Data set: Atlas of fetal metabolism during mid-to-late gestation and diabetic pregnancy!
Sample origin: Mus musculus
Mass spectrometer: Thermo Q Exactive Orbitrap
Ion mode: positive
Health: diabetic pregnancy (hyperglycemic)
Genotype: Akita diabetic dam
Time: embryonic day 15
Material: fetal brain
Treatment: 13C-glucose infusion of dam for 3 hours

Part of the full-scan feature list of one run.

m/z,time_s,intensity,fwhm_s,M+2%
437.9224,976,6.0e3,158,-
239.1476,976,4.7e3,32,-
311.9430,979,8.1e3,203,-
419.9124,979,5.4e3,73,-
112.0754,979,5.4e3,204,-
199.0134,979,4.9e3,91,-
288.2513,979,4.8e3,67,-
315.1474,979,4.7e3,45,-
298.9579,979,4.5e3,45,-
198.0000,983,3.7e4,235,-
212.0131,983,3.0e4,49,-
212.1778,983,2.1e4,17,-
378.8982,983,1.8e4,217,-
370.9797,983,1.5e4,214,-
452.8781,983,1.1e4,200,-
269.0028,983,1.1e4,172,-
294.0235,983,6.9e3,204,-
400.8813,983,6.4e3,189,-
197.1524,983,5.0e3,165,-
351.9352,986,3.8e4,200,-
297.9583,986,3.5e4,235,-
346.9797,986,2.9e4,189,-
375.9348,986,2.4e4,210,-
212.0710,986,2.0e4,42,-
291.0667,986,1.5e4,281,-
256.9817,986,9.1e3,179,-
144.0422,986,6.8e3,270,-
396.9100,986,6.6e3,122,-
536.8596,986,5.7e3,120,-
541.0399,986,5.3e3,141,-
118.0495,986,5.1e3,136,-
213.1223,986,5.0e3,87,-
91.0539,986,4.6e3,171,-
289.9322,986,4.6e3,63,-
221.0729,986,4.5e3,132,-
335.9050,986,4.4e3,18,-
288.1940,986,4.4e3,38,-
177.0850,986,4.3e3,84,-
233.9663,990,1.5e4,232,-
280.9821,990,8.9e3,265,-
245.0185,990,5.7e3,126,-
250.1787,990,5.1e3,94,-
251.1587,990,4.5e3,116,-
250.9927,993,3.0e4,203,-
83.0605,993,4.0e3,59,-
212.1139,997,1.8e4,70,-
174.0000,997,1.8e4,214,-
334.9591,997,5.0e3,35,-
204.1587,997,4.7e3,234,-
375.9006,997,4.7e3,66,-
203.9925,997,4.4e3,108,-
251.9766,1000,2.5e4,193,-
353.2047,1000,4.2e3,38,-
212.1287,1004,5.1e4,100,-
355.9432,1004,4.9e3,115,-
103.0865,1004,4.7e3,48,-
274.9923,1007,3.2e4,221,-
277.9558,1007,1.2e4,189,-
453.9000,1007,6.9e3,158,-
337.9387,1007,5.7e3,136,-
135.0798,1007,5.6e3,107,-
198.0157,1007,5.2e3,95,-
304.9349,1007,4.9e3,63,-
419.8898,1007,4.5e3,97,-
183.1371,1007,4.1e3,28,-
300.9212,1011,1.3e4,200,-
236.1113,1011,5.3e3,135,-
140.0205,1011,5.0e3,83,-
157.0793,1011,4.6e3,28,-
138.0655,1011,3.8e3,28,-
262.1229,1011,3.8e3,38,-
173.0160,1014,1.6e4,182,-
212.0714,1014,1.2e4,38,-
272.2568,1014,5.2e3,77,-
88.0579,1014,4.3e3,49,-
271.0887,1014,3.6e3,24,-
239.9627,1018,6.8e3,269,-
316.9893,1018,4.8e3,31,-
216.0469,1021,9.7e3,185,-
247.9813,1021,8.3e3,203,-
360.9001,1021,5.0e3,55,-
187.1320,1021,4.7e3,153,-
118.0902,1021,4.4e3,35,-
95.0395,1021,4.3e3,108,-
197.0159,1025,7.4e4,217,-
212.0606,1025,5.6e4,87,-
212.0521,1025,1.3e4,101,-
220.1808,1025,9.4e3,603,-
199.9788,1025,7.6e3,200,-
180.0019,1025,6.7e3,171,-
437.8960,1025,6.7e3,171,-
271.2251,1025,6.4e3,259,-
149.0590,1025,5.9e3,76,-
538.8361,1025,5.6e3,133,-
377.9232,1025,5.4e3,87,-
161.0493,1025,5.3e3,80,-
288.1939,1025,4.3e3,45,-
374.9010,1028,3.1e4,203,-
274.9423,1028,1.8e4,210,-
96.9573,1028,1.2e4,310,-
